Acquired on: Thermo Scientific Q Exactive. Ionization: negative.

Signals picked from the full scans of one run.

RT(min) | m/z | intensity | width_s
7.65 | 676.001 | 4.3e4 | 13
7.68 | 198.954 | 2.9e5 | 36
7.68 | 329.092 | 1.7e5 | 12
7.68 | 697.995 | 1.5e5 | 30
7.68 | 258.921 | 1.5e5 | 41
7.68 | 145.070 | 1.0e5 | 31
7.68 | 144.066 | 1.0e5 | 13
7.68 | 278.476 | 1.0e5 | 30
7.68 | 599.491 | 1.0e5 | 37
7.68 | 840.668 | 9.4e4 | 30
7.68 | 208.061 | 5.8e4 | 7
7.68 | 349.996 | 4.7e4 | 9
7.68 | 350.994 | 4.6e4 | 19
7.68 | 756.504 | 4.3e4 | 16
7.70 | 124.991 | 9.5e4 | 6
7.70 | 264.018 | 6.5e4 | 6
7.70 | 139.007 | 6.5e4 | 6
7.70 | 183.999 | 6.2e4 | 74
7.70 | 169.007 | 4.4e4 | 13
7.73 | 312.908 | 1.1e5 | 53
7.73 | 237.002 | 5.9e4 | 46
7.73 | 145.050 | 5.9e4 | 42
7.73 | 200.931 | 4.7e4 | 47
7.75 | 88.004 | 1.0e5 | 58
7.75 | 252.941 | 9.1e4 | 39
7.75 | 286.912 | 8.3e4 | 6
7.75 | 108.902 | 7.8e4 | 33
7.75 | 209.934 | 7.4e4 | 52
7.77 | 218.093 | 4.7e5 | 39
7.77 | 210.931 | 2.9e5 | 57
7.77 | 96.922 | 2.0e5 | 33
7.77 | 220.971 | 1.6e5 | 23
7.77 | 130.889 | 1.4e5 | 10
7.77 | 128.892 | 1.4e5 | 14
7.77 | 144.869 | 9.2e4 | 19
7.77 | 110.899 | 5.6e4 | 32
7.77 | 174.964 | 5.1e4 | 7
7.80 | 330.919 | 4.3e5 | 23
7.80 | 116.972 | 2.3e5 | 87
7.80 | 130.957 | 1.8e5 | 52
7.80 | 219.077 | 1.2e5 | 9
7.80 | 151.062 | 1.2e5 | 17
7.80 | 219.175 | 1.1e5 | 127
7.80 | 236.063 | 9.2e4 | 39
7.80 | 146.866 | 8.7e4 | 24
7.80 | 162.842 | 8.0e4 | 13
7.80 | 118.969 | 7.8e4 | 86
7.80 | 222.968 | 7.8e4 | 23
7.80 | 158.871 | 7.4e4 | 9
7.80 | 300.968 | 7.4e4 | 16
7.80 | 365.011 | 7.4e4 | 10
7.80 | 303.083 | 7.3e4 | 7
7.80 | 164.839 | 6.1e4 | 16
7.80 | 110.024 | 6.1e4 | 16
7.80 | 285.182 | 5.5e4 | 11
7.80 | 160.040 | 5.1e4 | 39
7.80 | 322.014 | 5.1e4 | 10
7.80 | 321.102 | 4.9e4 | 7
7.80 | 211.036 | 4.4e4 | 22
7.80 | 280.035 | 4.3e4 | 6
7.82 | 74.023 | 4.5e5 | 30
7.82 | 306.057 | 3.7e5 | 7
7.82 | 87.045 | 3.6e5 | 94
7.82 | 204.043 | 3.5e5 | 17
7.82 | 276.977 | 3.5e5 | 11
7.82 | 96.970 | 3.3e5 | 90
7.82 | 287.034 | 3.0e5 | 10
7.82 | 130.996 | 2.4e5 | 20
7.82 | 166.051 | 2.2e5 | 20
7.82 | 329.081 | 2.2e5 | 10
7.82 | 263.063 | 1.9e5 | 10
7.82 | 323.011 | 1.7e5 | 11
7.82 | 186.040 | 1.7e5 | 9
7.82 | 175.001 | 1.6e5 | 60
7.82 | 136.863 | 1.5e5 | 80
7.82 | 111.020 | 1.5e5 | 10
7.82 | 189.036 | 1.3e5 | 16
7.82 | 227.023 | 1.1e5 | 20
7.82 | 329.922 | 1.0e5 | 26
7.82 | 375.114 | 1.0e5 | 10
7.82 | 209.057 | 9.4e4 | 12
7.82 | 158.061 | 8.7e4 | 44
7.82 | 89.035 | 8.2e4 | 26
7.82 | 286.038 | 8.2e4 | 10
7.82 | 291.013 | 8.2e4 | 10
7.82 | 132.954 | 7.9e4 | 49
7.82 | 275.981 | 6.9e4 | 13
7.82 | 94.030 | 6.7e4 | 61
7.82 | 152.035 | 6.1e4 | 129
7.82 | 223.038 | 6.1e4 | 23
7.82 | 328.085 | 5.8e4 | 7
7.82 | 325.008 | 5.7e4 | 13
7.82 | 371.105 | 5.5e4 | 26
7.82 | 222.990 | 5.3e4 | 14
7.82 | 74.999 | 4.9e4 | 23
7.82 | 159.905 | 4.9e4 | 12
7.82 | 196.072 | 4.9e4 | 87
7.82 | 111.031 | 4.7e4 | 35
7.82 | 273.047 | 4.6e4 | 13
7.82 | 168.044 | 4.3e4 | 10
7.84 | 135.031 | 4.3e5 | 9
7.84 | 125.899 | 4.1e5 | 35
7.84 | 220.031 | 3.9e5 | 20
7.84 | 187.039 | 3.8e5 | 17
7.84 | 128.999 | 3.5e5 | 22
7.84 | 155.911 | 3.3e5 | 12
7.84 | 121.032 | 2.6e5 | 26
7.84 | 207.047 | 2.6e5 | 54
7.84 | 195.088 | 2.4e5 | 10
7.84 | 233.044 | 2.0e5 | 16
7.84 | 188.023 | 1.9e5 | 14
7.84 | 98.967 | 1.3e5 | 68
7.84 | 331.149 | 1.1e5 | 22
7.84 | 304.063 | 8.2e4 | 9
7.84 | 265.037 | 6.9e4 | 9
7.84 | 265.060 | 5.6e4 | 13
7.84 | 217.030 | 5.3e4 | 22
7.84 | 145.040 | 5.3e4 | 115
7.84 | 168.030 | 5.3e4 | 19
7.84 | 282.109 | 5.1e4 | 7
7.84 | 136.892 | 5.0e4 | 38
7.84 | 221.138 | 4.7e4 | 27
7.84 | 92.025 | 4.4e4 | 35
7.84 | 240.054 | 4.3e4 | 14
7.87 | 173.004 | 4.1e5 | 63
7.87 | 329.152 | 3.1e5 | 25
7.87 | 225.026 | 3.0e5 | 23
7.87 | 105.038 | 2.4e5 | 58
7.87 | 123.048 | 2.0e5 | 48
7.87 | 302.066 | 2.0e5 | 9
7.87 | 134.047 | 1.4e5 | 61
7.87 | 173.093 | 7.5e4 | 16
7.87 | 235.042 | 6.2e4 | 16
7.87 | 318.086 | 5.1e4 | 7
7.87 | 387.096 | 4.9e4 | 9
7.87 | 213.017 | 4.4e4 | 19
7.89 | 223.028 | 3.4e5 | 23
7.89 | 261.067 | 1.6e5 | 28
7.89 | 218.934 | 1.4e5 | 16
7.89 | 138.056 | 1.4e5 | 19
7.89 | 135.048 | 8.7e4 | 26
7.89 | 159.025 | 6.8e4 | 47
7.89 | 191.040 | 6.2e4 | 27
7.89 | 186.957 | 5.9e4 | 19
7.89 | 190.020 | 5.9e4 | 16
7.89 | 220.929 | 4.9e4 | 22
7.89 | 170.082 | 4.8e4 | 55
7.89 | 108.045 | 4.7e4 | 22
7.92 | 89.043 | 2.4e5 | 29
7.92 | 171.832 | 1.3e5 | 28
7.92 | 182.057 | 1.2e5 | 29
7.92 | 118.030 | 1.0e5 | 115
7.92 | 194.045 | 7.1e4 | 14
7.92 | 103.022 | 7.0e4 | 51
7.92 | 213.051 | 6.8e4 | 29
7.92 | 319.055 | 6.1e4 | 20
7.92 | 242.078 | 5.9e4 | 22
7.92 | 188.954 | 5.7e4 | 25
7.92 | 280.987 | 5.1e4 | 25
7.92 | 154.880 | 4.8e4 | 48
7.92 | 153.059 | 4.8e4 | 23
7.94 | 146.024 | 2.5e5 | 115
7.94 | 199.170 | 2.3e5 | 156
7.94 | 129.092 | 1.8e5 | 131
7.94 | 134.036 | 1.5e5 | 54
7.94 | 150.886 | 1.3e5 | 50
7.94 | 183.069 | 8.0e4 | 57
7.94 | 122.061 | 7.9e4 | 20
7.94 | 282.984 | 7.4e4 | 29
7.94 | 246.913 | 5.6e4 | 23
7.94 | 310.973 | 5.2e4 | 44
7.94 | 204.046 | 5.0e4 | 36
7.94 | 165.050 | 4.7e4 | 39
7.97 | 167.836 | 4.1e5 | 28
7.97 | 169.833 | 3.3e5 | 28
7.97 | 152.883 | 1.3e5 | 55
7.97 | 86.025 | 1.2e5 | 119
7.97 | 155.027 | 1.0e5 | 119
7.97 | 250.048 | 7.3e4 | 34
7.97 | 330.155 | 6.1e4 | 23
7.97 | 122.024 | 6.1e4 | 67
7.97 | 162.019 | 5.9e4 | 49
7.97 | 231.062 | 5.2e4 | 12
7.97 | 120.045 | 4.5e4 | 22
7.97 | 340.943 | 4.4e4 | 28
7.99 | 98.025 | 1.6e5 | 110
7.99 | 219.141 | 1.2e5 | 14
7.99 | 139.984 | 8.3e4 | 7
7.99 | 96.977 | 6.5e4 | 77
7.99 | 171.830 | 6.2e4 | 28
7.99 | 210.842 | 5.8e4 | 48
7.99 | 173.829 | 4.9e4 | 28
7.99 | 229.009 | 4.3e4 | 93
8.01 | 115.076 | 3.0e5 | 90
8.04 | 218.934 | 9.7e4 | 7
8.04 | 156.018 | 7.8e4 | 35
8.04 | 252.045 | 4.5e4 | 25
8.04 | 208.845 | 4.4e4 | 55
8.06 | 250.981 | 2.8e5 | 44
8.06 | 190.039 | 6.5e4 | 32
8.06 | 185.022 | 5.4e4 | 12
8.09 | 235.072 | 3.6e5 | 10
8.11 | 245.060 | 1.9e5 | 10
8.11 | 85.999 | 1.4e5 | 115
8.11 | 156.001 | 1.2e5 | 121
8.11 | 165.019 | 8.5e4 | 87
8.11 | 268.801 | 7.8e4 | 58
8.14 | 252.978 | 9.5e4 | 52
8.14 | 245.053 | 6.2e4 | 47
8.16 | 76.970 | 2.0e5 | 95
8.18 | 270.798 | 5.2e4 | 61
8.18 | 311.104 | 4.8e4 | 16
8.21 | 411.107 | 2.7e5 | 9
8.21 | 255.088 | 2.2e5 | 9
8.21 | 435.152 | 2.0e5 | 10
8.21 | 375.131 | 1.8e5 | 10
8.21 | 193.013 | 1.3e5 | 10
8.21 | 79.939 | 5.8e4 | 10
8.23 | 114.031 | 8.0e4 | 9
8.23 | 195.010 | 4.5e4 | 7
8.26 | 359.151 | 7.5e4 | 10
8.26 | 293.028 | 5.6e4 | 41
8.26 | 193.910 | 5.0e4 | 114
8.28 | 143.071 | 8.9e4 | 90
8.31 | 112.015 | 7.2e4 | 83
8.31 | 266.804 | 4.7e4 | 61
8.33 | 218.053 | 5.3e4 | 19
8.35 | 281.107 | 7.4e4 | 19
8.38 | 163.082 | 1.4e5 | 28
8.38 | 177.905 | 4.7e4 | 74
8.40 | 286.912 | 7.0e4 | 51
8.43 | 244.109 | 1.7e5 | 9
8.43 | 199.058 | 4.7e4 | 31
8.43 | 140.964 | 4.7e4 | 31
8.50 | 235.953 | 2.1e5 | 68
8.50 | 176.983 | 4.8e4 | 74
8.50 | 183.092 | 4.8e4 | 13
8.57 | 174.036 | 1.6e5 | 25
8.57 | 140.963 | 6.1e4 | 31
8.57 | 176.033 | 5.1e4 | 25
8.62 | 127.001 | 7.4e4 | 65
8.62 | 134.844 | 4.3e4 | 58
8.65 | 72.009 | 5.2e4 | 86
8.65 | 130.051 | 5.1e4 | 14
8.67 | 156.005 | 5.8e4 | 115
8.67 | 226.801 | 5.2e4 | 63
8.67 | 155.009 | 4.7e4 | 25
8.70 | 106.041 | 4.1e5 | 93
8.70 | 88.998 | 2.2e5 | 13
8.70 | 187.042 | 1.8e5 | 16
8.70 | 172.088 | 4.8e4 | 14
8.70 | 92.062 | 4.7e4 | 22
8.70 | 190.052 | 4.5e4 | 14
8.72 | 313.097 | 8.9e4 | 13
8.72 | 171.027 | 6.2e4 | 28
8.72 | 235.068 | 4.8e4 | 12
8.74 | 135.894 | 3.9e5 | 95
8.74 | 132.900 | 1.9e5 | 74
8.74 | 259.113 | 1.8e5 | 14
8.77 | 103.006 | 3.3e5 | 7
8.77 | 176.002 | 1.9e5 | 14
8.77 | 224.803 | 1.1e5 | 67
8.77 | 200.061 | 7.5e4 | 10
8.79 | 153.103 | 3.2e5 | 10
8.79 | 201.057 | 3.1e5 | 12
8.79 | 185.043 | 2.6e5 | 12
8.79 | 204.067 | 4.8e4 | 10
8.82 | 236.953 | 1.1e5 | 62
8.82 | 71.013 | 6.9e4 | 103
8.82 | 229.072 | 6.9e4 | 10
8.82 | 215.073 | 5.2e4 | 6
8.82 | 207.087 | 4.6e4 | 7
8.84 | 198.892 | 5.2e4 | 41
8.86 | 336.135 | 1.5e5 | 15
8.86 | 190.026 | 7.4e4 | 112
8.86 | 189.041 | 5.4e4 | 67
8.89 | 103.073 | 1.9e5 | 10
8.89 | 123.988 | 8.0e4 | 42
8.91 | 249.051 | 6.8e4 | 12
8.91 | 78.986 | 4.5e4 | 12
8.96 | 84.045 | 5.1e4 | 16
8.98 | 128.035 | 2.8e5 | 17
8.98 | 99.006 | 1.7e5 | 77
8.98 | 180.926 | 5.1e4 | 33
9.01 | 140.963 | 7.3e4 | 26
9.01 | 74.961 | 4.7e4 | 83
9.03 | 89.051 | 9.4e4 | 13
9.06 | 181.009 | 8.0e4 | 23
9.06 | 141.071 | 5.5e4 | 16
9.06 | 156.965 | 5.2e4 | 48
9.08 | 153.103 | 1.5e5 | 13
9.08 | 229.072 | 5.2e4 | 12
9.13 | 141.070 | 7.4e4 | 9
9.13 | 283.023 | 6.7e4 | 10
9.13 | 214.021 | 5.6e4 | 24
9.13 | 307.067 | 4.3e4 | 6
9.15 | 151.026 | 4.0e5 | 24
9.15 | 186.103 | 3.6e5 | 118
9.15 | 285.085 | 3.4e5 | 11
9.15 | 225.064 | 2.0e5 | 13
9.15 | 112.985 | 1.4e5 | 115
9.15 | 299.070 | 1.3e5 | 11
9.15 | 278.000 | 1.3e5 | 17
9.18 | 194.905 | 3.1e5 | 69
9.18 | 142.066 | 2.1e5 | 11
9.18 | 288.060 | 1.7e5 | 10
9.18 | 88.997 | 1.6e5 | 8
9.18 | 165.006 | 1.5e5 | 6
9.18 | 159.092 | 9.2e4 | 10
9.18 | 146.987 | 6.1e4 | 4
9.18 | 122.024 | 6.0e4 | 36
9.18 | 118.004 | 4.8e4 | 56
9.18 | 130.066 | 4.3e4 | 15
9.20 | 171.139 | 3.2e5 | 276
9.20 | 429.154 | 2.6e5 | 7
9.20 | 239.059 | 2.3e5 | 13
9.20 | 407.172 | 2.0e5 | 10
9.20 | 204.079 | 1.8e5 | 13
9.20 | 235.072 | 1.3e5 | 21
9.20 | 147.101 | 1.0e5 | 21
9.20 | 158.061 | 1.0e5 | 31
9.20 | 241.056 | 9.3e4 | 11
9.20 | 119.035 | 7.4e4 | 91
9.20 | 398.123 | 7.0e4 | 14
9.20 | 346.018 | 5.7e4 | 10
9.20 | 331.149 | 5.2e4 | 21
9.20 | 489.109 | 5.1e4 | 8
9.20 | 115.007 | 5.0e4 | 24
9.20 | 371.104 | 4.8e4 | 10
9.20 | 378.955 | 4.7e4 | 8
9.22 | 368.161 | 4.7e5 | 10
9.22 | 390.143 | 4.0e5 | 11
9.22 | 202.990 | 2.7e5 | 13
9.22 | 318.999 | 1.7e5 | 15
9.22 | 487.112 | 1.6e5 | 10
9.22 | 356.171 | 1.5e5 | 20
9.22 | 330.918 | 1.5e5 | 15
9.22 | 221.154 | 1.3e5 | 18
9.22 | 256.236 | 1.2e5 | 138
9.22 | 320.996 | 9.4e4 | 15
9.22 | 136.893 | 7.7e4 | 20
9.22 | 170.082 | 6.4e4 | 20
9.22 | 425.123 | 6.2e4 | 17
9.22 | 241.217 | 5.9e4 | 10
9.22 | 258.921 | 5.8e4 | 14
9.22 | 427.118 | 5.6e4 | 18
9.22 | 616.215 | 5.4e4 | 6
9.25 | 119.050 | 3.9e5 | 11
9.25 | 200.048 | 3.3e5 | 15
9.25 | 72.009 | 2.0e5 | 8
9.25 | 249.049 | 1.9e5 | 18
9.25 | 89.051 | 1.5e5 | 15
9.25 | 88.998 | 1.4e5 | 15
9.25 | 99.926 | 1.0e5 | 21
9.25 | 348.139 | 8.1e4 | 11
9.25 | 116.035 | 8.1e4 | 53
9.25 | 338.037 | 7.2e4 | 15
9.25 | 314.905 | 7.1e4 | 13
9.25 | 220.971 | 6.7e4 | 20
9.25 | 175.001 | 6.5e4 | 18
9.25 | 218.006 | 6.4e4 | 36
9.25 | 168.041 | 6.4e4 | 108
9.25 | 163.063 | 5.6e4 | 13
9.25 | 221.800 | 5.3e4 | 15
9.25 | 327.086 | 5.2e4 | 14
9.25 | 100.933 | 4.9e4 | 8
9.25 | 311.912 | 4.7e4 | 13
9.25 | 180.066 | 4.6e4 | 40
9.25 | 220.146 | 4.4e4 | 11
9.27 | 94.925 | 4.0e5 | 18
9.27 | 204.064 | 3.3e5 | 24
9.27 | 340.033 | 2.8e5 | 18
9.27 | 302.106 | 2.3e5 | 14
9.27 | 445.091 | 2.1e5 | 13
9.27 | 312.908 | 1.6e5 | 17
9.27 | 115.920 | 1.4e5 | 13
9.27 | 146.061 | 1.4e5 | 25
9.27 | 334.152 | 1.2e5 | 14
9.27 | 448.101 | 1.1e5 | 13
9.27 | 262.048 | 1.0e5 | 20
9.27 | 212.834 | 9.0e4 | 14
9.27 | 367.106 | 7.8e4 | 14
9.27 | 117.928 | 7.8e4 | 69
9.27 | 378.214 | 7.5e4 | 18
9.27 | 332.916 | 7.1e4 | 11
9.27 | 132.045 | 6.0e4 | 115
9.27 | 284.096 | 5.8e4 | 14
9.27 | 550.148 | 5.8e4 | 7
9.27 | 376.958 | 5.7e4 | 17
9.27 | 577.204 | 5.5e4 | 11
9.27 | 277.015 | 4.7e4 | 13
9.27 | 80.917 | 4.6e4 | 37
9.27 | 159.103 | 4.5e4 | 24
9.29 | 118.066 | 3.2e5 | 13
9.29 | 232.068 | 3.2e5 | 74
9.29 | 322.061 | 1.5e5 | 25
9.29 | 306.083 | 1.0e5 | 27
9.29 | 538.192 | 9.8e4 | 10
9.29 | 158.939 | 9.6e4 | 31
9.29 | 221.104 | 7.7e4 | 110
